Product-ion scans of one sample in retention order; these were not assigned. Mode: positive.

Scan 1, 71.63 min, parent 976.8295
m/z (Th),height
603.596,8.3
625.569,10.4
627.583,15.3
629.602,37.9
631.620,13.3
651.614,8.5
653.603,23.7
655.628,22.0
657.629,6.1
675.593,9.6
677.586,19.0
703.620,10.0
941.862,8.5
959.874,100.0

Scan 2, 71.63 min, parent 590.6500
m/z (Th),height
590.456,0.5
590.497,0.6
590.662,100.0
590.853,0.5

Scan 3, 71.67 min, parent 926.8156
m/z (Th),height
578.604,4.6
600.606,4.3
601.619,5.2
602.604,6.2
603.647,17.6
604.618,25.5
627.650,31.5
628.626,50.6
629.626,6.9
630.627,10.7
656.630,4.8
892.901,14.6
910.156,25.5
910.916,100.0

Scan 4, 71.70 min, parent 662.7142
m/z (Th),height
284.291,15.5
326.402,5.8
340.369,100.0
341.074,6.7
627.793,3.3
644.782,12.5
645.760,20.0

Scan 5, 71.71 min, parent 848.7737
m/z (Th),height
521.541,6.3
547.503,9.8
549.495,79.2
551.510,78.5
563.544,4.7
575.527,81.2
577.531,100.0
579.546,5.8
603.586,14.7
605.575,7.0
830.878,6.2
831.784,15.7

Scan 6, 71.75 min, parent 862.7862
m/z (Th),height
535.493,8.4
549.529,12.3
561.585,3.3
563.533,100.0
565.524,5.9
575.573,12.1
577.554,56.4
589.575,38.9
591.552,28.9
603.588,21.5
617.593,7.9
845.769,24.2

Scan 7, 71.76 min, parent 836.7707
m/z (Th),height
509.507,6.8
523.496,7.0
535.536,10.3
537.525,76.0
549.554,31.1
551.541,44.7
563.557,100.0
564.232,3.1
565.539,54.2
577.565,56.8
579.581,3.9
591.578,19.6
819.940,11.7

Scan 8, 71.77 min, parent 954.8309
m/z (Th),height
495.507,8.8
511.477,4.0
603.695,12.6
604.655,25.2
605.641,18.3
607.667,16.5
653.720,12.8
654.681,36.7
655.668,32.1
767.804,4.1
919.985,6.2
936.271,6.6
937.138,46.5
937.996,100.0

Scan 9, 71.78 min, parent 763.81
m/z (Th),height
109.101,3.8
123.116,4.1
125.001,4.1
175.113,4.2
184.074,100.0
185.077,13.2
186.079,5.7
217.122,4.9
745.796,4.4

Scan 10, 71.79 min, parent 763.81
m/z (Th),height
184.096,6.5
255.241,3.6
269.330,3.8
283.356,3.3
297.320,4.1
311.349,4.4
409.391,3.3
438.489,3.5
536.596,4.0
710.958,6.9
728.823,43.6
745.759,33.7
746.825,100.0

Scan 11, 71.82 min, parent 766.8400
m/z (Th),height
711.569,10.4
730.926,11.5
731.811,20.0
748.031,6.3
748.853,100.0
749.795,10.9

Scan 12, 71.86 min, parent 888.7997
m/z (Th),height
575.619,10.9
576.615,21.2
578.615,12.9
589.679,56.6
590.610,100.0
591.595,11.1
592.595,21.4
602.637,16.6
603.626,24.9
604.611,52.6
616.636,17.6
617.660,10.5
618.629,26.2
872.929,59.7

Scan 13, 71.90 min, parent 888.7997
m/z (Th),height
561.560,6.3
563.544,10.1
575.569,20.9
577.551,20.8
587.608,5.4
589.561,100.0
591.577,24.4
601.592,19.3
603.556,52.2
615.584,21.8
617.618,28.3
629.601,5.2
853.837,7.9
871.811,52.1

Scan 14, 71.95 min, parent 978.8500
m/z (Th),height
603.651,12.4
608.830,5.7
609.810,6.8
627.649,5.4
629.695,16.2
631.689,17.2
633.694,4.0
651.677,14.2
653.680,12.3
655.690,4.9
679.688,36.1
681.645,3.1
943.973,6.4
961.955,100.0

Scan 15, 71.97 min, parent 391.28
m/z (Th),height
71.080,14.5
113.095,33.1
148.970,100.0
167.004,23.0
261.076,14.2
279.111,84.1
373.284,3.3

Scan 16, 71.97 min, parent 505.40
m/z (Th),height
97.101,57.7
108.027,37.2
109.101,100.0
123.117,88.6
137.133,49.5
151.148,73.8
221.935,37.0
230.755,46.9
252.165,41.0
311.831,41.2
389.951,39.5
417.025,37.7
464.691,42.3
492.368,38.6

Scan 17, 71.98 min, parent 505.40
m/z (Th),height
123.141,8.6
151.141,15.2
179.186,8.0
283.132,7.6
379.416,8.5
393.400,7.3
403.373,6.6
407.333,6.3
446.405,5.0
449.345,8.7
463.452,6.8
487.419,100.0
488.376,18.6
497.448,7.7

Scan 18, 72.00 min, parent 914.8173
m/z (Th),height
577.575,17.6
578.566,23.9
592.580,11.2
602.568,10.8
604.584,14.3
615.596,22.8
616.569,44.1
618.596,10.9
630.613,10.7
641.626,9.1
642.608,21.8
880.893,18.8
898.231,21.0
898.890,100.0

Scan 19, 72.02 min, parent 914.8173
m/z (Th),height
563.594,8.9
577.586,43.0
589.599,9.4
591.614,17.3
601.598,13.9
603.607,17.2
615.602,58.3
617.621,13.3
627.613,7.0
629.647,12.6
641.637,30.3
879.865,22.0
897.271,11.0
897.918,100.0

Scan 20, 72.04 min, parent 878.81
m/z (Th),height
550.544,5.9
551.550,6.2
577.658,29.8
578.603,93.8
579.547,100.0
603.671,11.0
604.651,38.2
605.603,44.1
606.587,6.3
607.584,7.9
632.661,3.1
633.631,4.8
861.139,3.6
861.856,26.6

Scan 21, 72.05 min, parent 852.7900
m/z (Th),height
523.535,3.9
524.533,5.4
525.586,5.3
550.604,6.3
551.562,20.7
552.592,50.4
553.548,46.4
577.632,22.6
578.601,82.0
579.543,100.0
580.540,3.4
606.597,8.8
607.623,13.9
835.868,12.4

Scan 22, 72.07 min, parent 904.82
m/z (Th),height
576.579,3.1
577.611,3.2
603.755,33.1
604.675,100.0
605.559,98.3
632.661,5.2
633.666,5.4
886.888,5.6
887.917,27.1

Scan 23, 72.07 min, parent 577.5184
m/z (Th),height
93.070,17.0
95.085,100.0
97.101,39.6
107.086,16.7
109.101,65.8
111.117,13.8
121.101,40.2
123.117,26.4
135.117,39.4
137.133,10.1
149.133,16.3
247.242,8.4
265.253,9.3
577.520,14.1

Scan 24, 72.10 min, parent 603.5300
m/z (Th),height
135.114,10.0
149.137,8.6
151.167,4.5
163.175,4.7
165.171,4.6
247.227,24.6
265.271,100.0
293.257,3.6
321.300,19.3
339.298,27.1
529.504,17.5
547.464,4.0
585.622,4.5

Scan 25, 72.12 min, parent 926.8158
m/z (Th),height
269.238,3.3
287.260,8.8
341.352,3.1
577.598,12.7
579.615,6.3
603.623,9.0
605.635,100.0
625.596,25.4
627.613,24.7
653.616,6.8
891.905,3.9
909.854,59.1

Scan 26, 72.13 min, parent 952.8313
m/z (Th),height
577.604,5.5
603.655,19.2
605.655,35.4
625.626,10.5
627.670,5.0
629.664,14.6
631.672,32.1
633.685,13.2
651.641,25.7
653.643,32.6
679.652,8.3
687.746,5.0
917.936,7.3
935.925,100.0

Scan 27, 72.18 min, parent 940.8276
m/z (Th),height
589.550,6.3
591.602,16.9
603.590,19.7
617.585,13.2
627.568,9.9
639.597,26.4
641.604,46.6
647.626,13.3
649.676,3.8
653.579,7.4
655.616,5.4
667.597,7.1
905.874,9.8
923.847,100.0

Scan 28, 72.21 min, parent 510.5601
m/z (Th),height
272.334,100.0
282.333,4.0
300.314,4.5
338.414,25.1
340.416,16.7
356.435,30.9
454.518,4.9

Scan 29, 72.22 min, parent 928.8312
m/z (Th),height
601.704,13.2
602.695,21.5
603.707,26.9
604.682,45.1
628.775,4.1
629.763,52.5
630.684,100.0
631.661,10.9
632.676,19.6
656.698,4.9
658.720,6.5
895.001,12.3
912.328,13.4
913.008,82.6

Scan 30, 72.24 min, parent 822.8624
m/z (Th),height
523.555,66.1
549.566,100.0
551.609,62.9
563.574,13.2
577.657,59.2
716.000,12.9
739.996,11.0
757.947,23.7
770.037,23.6
787.070,11.6
788.032,22.3
804.315,11.3
804.992,49.7
806.015,22.9

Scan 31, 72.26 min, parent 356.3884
m/z (Th),height
338.392,100.0
339.389,15.4
356.390,65.4

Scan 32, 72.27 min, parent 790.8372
m/z (Th),height
605.585,13.7
737.831,12.7
755.256,6.0
755.881,100.0
772.927,8.5
773.864,25.4

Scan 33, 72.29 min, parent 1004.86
m/z (Th),height
629.689,6.2
631.687,5.0
653.690,17.6
655.694,23.8
657.702,20.6
659.740,5.2
677.669,4.4
681.690,7.3
683.725,14.4
685.750,4.0
703.703,19.2
705.716,13.9
969.979,7.8
987.981,100.0

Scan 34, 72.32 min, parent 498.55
m/z (Th),height
300.326,29.3
301.330,100.0
302.333,71.5
311.349,6.4
312.354,3.4
328.358,3.5
329.361,20.7
330.364,16.5
338.378,13.7
339.382,41.9
340.385,50.4
409.464,6.8
410.464,18.8
498.553,32.7

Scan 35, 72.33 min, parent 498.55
m/z (Th),height
301.374,100.0
302.331,69.8
330.377,4.7
338.418,7.6
339.414,22.4
340.377,4.4
409.472,10.4

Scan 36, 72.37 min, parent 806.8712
m/z (Th),height
217.051,3.2
535.544,5.9
608.741,4.2
730.802,4.8
731.882,8.4
743.862,3.5
751.753,4.2
753.871,25.5
771.858,88.4
787.898,7.2
788.938,29.6
789.873,100.0

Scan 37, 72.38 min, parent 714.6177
m/z (Th),height
369.348,100.0
696.992,7.3
697.720,22.7

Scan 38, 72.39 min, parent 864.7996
m/z (Th),height
509.520,3.1
537.525,14.4
551.539,24.5
563.555,32.1
565.540,88.2
577.546,71.1
579.532,14.9
591.556,100.0
593.540,9.7
605.577,26.0
619.576,8.3
847.828,15.2

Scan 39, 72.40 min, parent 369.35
m/z (Th),height
95.085,4.0
109.101,5.1
135.117,8.6
147.117,12.5
149.133,4.7
161.133,11.3
175.149,5.0
189.164,4.6
203.180,3.9
215.180,5.2
243.211,5.8
259.242,5.0
287.274,4.1
369.352,100.0

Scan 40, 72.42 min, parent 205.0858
m/z (Th),height
130.157,93.8
132.136,100.0
194.988,94.2

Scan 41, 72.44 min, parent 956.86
m/z (Th),height
603.669,11.4
604.614,22.2
605.590,18.5
606.592,11.4
607.606,6.5
628.578,5.2
629.639,5.7
654.658,6.8
655.674,16.9
656.631,34.8
657.636,30.3
921.925,12.1
939.067,46.6
939.922,100.0

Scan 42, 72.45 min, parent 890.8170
m/z (Th),height
563.593,7.9
564.602,14.0
577.645,24.1
578.629,45.3
590.701,14.5
591.698,52.1
592.639,100.0
603.682,11.5
604.667,25.8
605.676,12.0
606.656,22.7
617.672,15.2
618.672,32.6
874.964,29.0

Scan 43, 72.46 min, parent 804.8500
m/z (Th),height
269.217,5.1
283.317,5.6
297.149,4.7
325.291,5.1
339.271,5.2
353.376,4.6
367.322,5.3
381.287,4.6
409.464,4.8
437.293,5.0
751.770,4.6
769.837,32.4
786.181,7.8
787.614,100.0

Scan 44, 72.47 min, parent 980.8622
m/z (Th),height
577.611,3.2
603.552,8.1
629.623,8.1
631.601,21.4
634.641,3.2
635.627,3.4
653.575,16.8
655.609,7.4
681.608,32.8
683.600,3.4
707.639,3.5
945.853,7.3
963.870,100.0

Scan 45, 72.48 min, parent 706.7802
m/z (Th),height
184.092,3.1
300.363,5.2
328.370,5.9
341.386,3.4
342.333,5.3
370.436,4.4
381.433,4.0
382.401,4.3
688.243,5.2
689.104,28.4
689.807,100.0

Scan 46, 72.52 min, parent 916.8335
m/z (Th),height
589.555,10.7
590.545,17.0
592.561,10.4
603.594,33.6
604.556,55.8
616.608,8.5
617.612,55.5
618.565,100.0
631.597,10.5
632.591,21.6
644.584,10.5
646.621,8.9
900.049,10.3
900.861,53.7

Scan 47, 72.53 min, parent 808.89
m/z (Th),height
753.768,6.8
772.978,12.0
773.911,20.9
790.160,9.3
790.980,100.0
791.939,10.1

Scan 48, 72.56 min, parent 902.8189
m/z (Th),height
289.261,5.4
551.607,4.0
575.691,4.8
577.599,6.9
579.588,95.0
601.641,27.8
603.588,100.0
605.621,16.9
629.611,21.9
631.657,8.6
633.620,5.2
868.030,8.8
885.221,7.5
885.943,44.2

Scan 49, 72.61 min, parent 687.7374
m/z (Th),height
379.441,10.4
435.463,10.7
449.506,11.5
463.547,12.1
505.540,13.7
519.584,13.6
533.595,11.2
547.636,9.8
561.668,11.4
589.673,10.8
603.711,14.0
617.714,13.6
631.836,13.3
669.780,100.0

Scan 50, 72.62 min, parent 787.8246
m/z (Th),height
184.026,13.2
727.877,5.2
729.882,14.3
731.783,4.9
737.903,4.4
745.870,7.8
751.912,15.0
755.946,4.5
769.056,10.8
769.925,100.0
770.981,4.4

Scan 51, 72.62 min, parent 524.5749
m/z (Th),height
268.300,9.8
272.295,6.8
282.316,100.0
286.311,4.5
296.332,8.0
352.395,8.7
394.442,7.6
436.488,12.4
506.566,3.6
524.578,35.4

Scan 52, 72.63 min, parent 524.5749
m/z (Th),height
272.333,11.8
282.338,100.0
286.322,9.7
300.333,3.8
310.338,7.3
352.438,14.7
354.419,5.8
436.492,33.8
506.583,5.0

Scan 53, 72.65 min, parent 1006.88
m/z (Th),height
603.599,8.6
631.661,8.1
651.622,7.1
653.645,3.8
655.666,10.5
657.677,8.5
659.697,13.6
679.646,10.8
681.655,4.1
683.672,4.2
705.700,3.8
707.692,29.0
971.936,6.7
989.958,100.0

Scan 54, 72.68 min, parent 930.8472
m/z (Th),height
575.544,3.1
576.577,4.8
603.650,35.3
604.574,59.2
631.692,54.1
632.581,100.0
659.707,7.5
660.653,15.7
914.817,37.3

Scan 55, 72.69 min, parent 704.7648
m/z (Th),height
184.048,6.6
284.334,27.4
340.371,38.5
668.872,4.3
669.890,11.5
686.819,49.0
687.821,100.0

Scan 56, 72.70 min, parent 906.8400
m/z (Th),height
577.586,16.6
578.609,42.5
579.586,35.6
603.663,12.1
604.655,34.3
605.672,64.3
606.659,100.0
607.591,93.3
631.695,6.7
632.656,24.9
633.653,30.8
660.664,6.9
661.668,9.4
889.915,33.6

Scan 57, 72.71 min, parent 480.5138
m/z (Th),height
123.128,100.0
141.124,30.2
328.376,7.9
462.440,11.7

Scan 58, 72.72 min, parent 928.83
m/z (Th),height
287.200,9.2
341.277,7.0
577.563,4.5
579.591,10.0
603.589,5.7
605.601,76.3
607.594,100.0
627.559,59.1
629.592,22.9
655.645,6.4
893.881,7.1
910.020,5.1
911.202,18.5
911.895,64.4

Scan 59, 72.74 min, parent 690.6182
m/z (Th),height
116.874,70.3
310.966,76.1
338.051,72.5
356.389,100.0
488.271,82.3
680.797,82.9

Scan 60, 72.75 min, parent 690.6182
m/z (Th),height
369.342,100.0
370.096,3.0
672.838,11.1
673.682,21.1

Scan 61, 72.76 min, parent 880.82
m/z (Th),height
551.588,14.0
552.600,14.1
553.562,10.9
577.665,24.4
578.652,71.5
579.638,100.0
580.644,72.2
581.606,71.5
605.658,17.9
606.660,70.9
607.644,97.4
634.664,5.4
635.678,7.6
863.908,17.4

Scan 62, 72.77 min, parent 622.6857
m/z (Th),height
296.370,8.7
310.385,9.5
352.431,11.1
576.715,17.6
604.782,100.0
605.772,37.9

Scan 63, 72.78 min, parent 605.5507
m/z (Th),height
93.070,16.3
95.085,100.0
97.101,49.3
107.086,14.4
109.101,67.8
111.117,22.8
121.101,36.5
123.117,31.9
135.117,38.4
137.133,12.8
149.133,18.7
247.242,7.1
265.253,12.1
605.552,27.2

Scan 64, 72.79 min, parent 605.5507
m/z (Th),height
135.144,10.8
149.124,10.5
239.231,11.3
247.226,24.2
265.261,100.0
266.307,17.2
267.289,34.8
293.278,36.0
294.341,10.8
321.336,27.0
341.339,22.1
349.285,10.5
350.398,13.3
531.535,17.4

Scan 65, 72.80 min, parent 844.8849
m/z (Th),height
537.793,20.3
561.703,3.6
576.703,3.5
660.815,7.4
769.949,3.9
785.945,4.2
788.024,3.4
790.048,7.0
793.054,3.3
809.996,21.0
811.058,12.7
812.207,3.5
828.002,77.1
828.992,100.0

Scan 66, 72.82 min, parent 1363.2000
m/z (Th),height
736.748,29.8
737.747,15.6
754.057,15.4
759.977,23.7
779.873,16.2
1069.932,17.1
1243.302,22.4
1303.445,14.5
1317.302,24.1
1319.070,16.0
1327.344,15.5
1329.141,18.1
1344.437,20.9
1345.439,100.0

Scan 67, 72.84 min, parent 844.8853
m/z (Th),height
184.019,3.0
536.620,19.6
659.779,9.0
701.955,5.8
784.864,3.0
788.894,13.1
809.017,5.1
810.013,14.9
812.922,3.0
826.911,44.6
827.918,100.0

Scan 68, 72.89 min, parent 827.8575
m/z (Th),height
295.282,4.7
323.376,7.4
337.412,4.6
351.424,4.8
365.351,6.3
393.415,4.7
421.388,5.0
449.441,5.1
575.464,14.9
769.956,8.7
771.962,5.8
781.998,6.3
791.976,14.6
810.008,100.0

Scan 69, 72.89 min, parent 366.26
m/z (Th),height
98.091,6.3
105.077,5.3
106.085,7.5
113.145,7.5
158.813,6.9
197.060,100.0
320.294,12.8

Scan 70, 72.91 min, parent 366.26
m/z (Th),height
180.152,13.1
223.253,12.1
269.148,9.1
282.322,14.7
293.165,12.3
309.179,100.0
310.353,19.9
311.231,23.1
321.293,31.8
324.921,14.0
330.196,19.6
331.393,25.7
340.241,21.2
349.369,93.8

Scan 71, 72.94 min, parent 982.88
m/z (Th),height
603.622,27.2
627.611,4.7
629.657,3.5
631.655,16.2
655.685,16.1
657.693,4.4
659.703,5.1
681.733,3.3
683.695,59.3
685.716,4.5
709.716,3.8
947.972,15.0
965.963,100.0

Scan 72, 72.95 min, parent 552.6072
m/z (Th),height
297.351,10.6
496.602,12.9
534.693,100.0
535.688,37.4

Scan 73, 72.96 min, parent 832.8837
m/z (Th),height
125.000,3.1
184.074,100.0
239.237,4.8
267.268,8.1
548.576,6.1
814.874,3.4

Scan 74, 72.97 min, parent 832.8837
m/z (Th),height
184.028,6.9
548.626,6.7
758.921,4.9
779.889,11.3
797.880,100.0
814.886,20.4
815.905,21.7

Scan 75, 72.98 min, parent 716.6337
m/z (Th),height
369.343,100.0
505.460,4.2
506.599,3.9
520.698,3.8
533.540,4.0
561.605,4.2
562.689,3.8
575.661,4.0
589.669,4.0
590.709,4.4
632.802,6.1
697.909,20.9
698.854,45.0
699.732,12.8

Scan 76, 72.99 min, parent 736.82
m/z (Th),height
356.417,15.0
370.449,3.8
371.451,5.7
680.853,11.1
717.783,4.2
719.016,26.3
719.892,100.0

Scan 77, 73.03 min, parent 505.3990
m/z (Th),height
97.100,53.6
109.101,100.0
123.117,97.0
160.798,54.6
221.129,58.7
338.165,60.2
360.017,53.0
384.323,60.6
387.152,51.3
451.147,50.9
465.974,54.4

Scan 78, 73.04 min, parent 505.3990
m/z (Th),height
123.146,8.8
137.079,7.2
151.128,9.8
193.154,7.9
309.370,8.2
333.296,6.8
364.435,6.6
367.299,9.0
407.302,8.2
421.390,8.5
447.732,6.9
473.337,9.7
487.491,100.0
488.519,14.8

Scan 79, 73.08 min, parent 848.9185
m/z (Th),height
549.571,34.7
551.598,9.3
563.698,5.2
575.529,29.5
577.528,30.4
603.641,8.5
773.896,5.0
785.950,4.8
792.823,4.6
795.916,25.1
813.912,74.0
831.007,47.8
831.912,100.0
848.912,55.9

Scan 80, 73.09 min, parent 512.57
m/z (Th),height
356.389,20.1
357.392,91.2
358.395,100.0

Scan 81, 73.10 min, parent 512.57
m/z (Th),height
356.475,21.1
357.471,97.9
358.411,100.0

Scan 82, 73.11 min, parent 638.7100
m/z (Th),height
353.726,10.0
619.875,100.0
620.880,8.9

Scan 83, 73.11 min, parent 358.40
m/z (Th),height
339.423,100.0
340.438,53.7

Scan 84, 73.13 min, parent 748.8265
m/z (Th),height
300.319,7.0
328.281,3.5
342.360,14.3
356.440,3.7
364.289,4.2
713.825,6.1
730.749,21.1
731.848,100.0

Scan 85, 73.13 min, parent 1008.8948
m/z (Th),height
91.054,35.8
93.070,46.9
95.085,100.0
97.101,35.4
105.070,37.5
107.085,37.7
109.101,61.3
119.086,35.0
121.101,66.6
123.117,27.5
131.086,29.9
133.101,34.1
135.117,47.6
145.101,24.4

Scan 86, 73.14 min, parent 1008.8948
m/z (Th),height
603.605,4.7
605.625,5.1
653.621,12.9
657.688,5.2
659.693,13.2
681.652,8.2
685.726,4.8
687.696,4.7
707.681,7.2
709.667,18.9
715.735,5.7
735.755,4.6
973.991,6.6
991.978,100.0

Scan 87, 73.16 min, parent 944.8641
m/z (Th),height
589.635,24.3
603.653,23.4
605.623,14.9
617.649,75.3
619.678,13.8
631.669,45.4
643.682,25.8
645.673,100.0
659.706,61.4
671.706,13.5
673.729,15.8
687.744,12.9
927.258,13.7
928.034,93.3

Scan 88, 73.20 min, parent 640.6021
m/z (Th),height
353.401,4.6
354.413,6.2
619.834,6.6
621.721,100.0
622.715,45.1

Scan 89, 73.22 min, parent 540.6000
m/z (Th),height
283.321,4.3
300.326,40.2
301.330,100.0
302.333,57.7
329.362,3.1
540.592,3.2

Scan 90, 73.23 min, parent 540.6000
m/z (Th),height
301.377,100.0
302.309,60.6

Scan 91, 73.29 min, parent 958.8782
m/z (Th),height
575.635,4.0
577.622,3.7
603.680,48.5
631.695,81.2
632.555,3.5
659.729,100.0
660.646,3.4
685.777,4.5
687.745,34.9
941.412,3.0
942.044,31.4

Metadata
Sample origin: Homo sapiens
Acquired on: LTQ Orbitrap Velos
Method: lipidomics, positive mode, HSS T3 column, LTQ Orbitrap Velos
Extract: MPLEx chloroform phase (lipids)
Material: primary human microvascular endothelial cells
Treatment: mock infection
Time: 36 h
Data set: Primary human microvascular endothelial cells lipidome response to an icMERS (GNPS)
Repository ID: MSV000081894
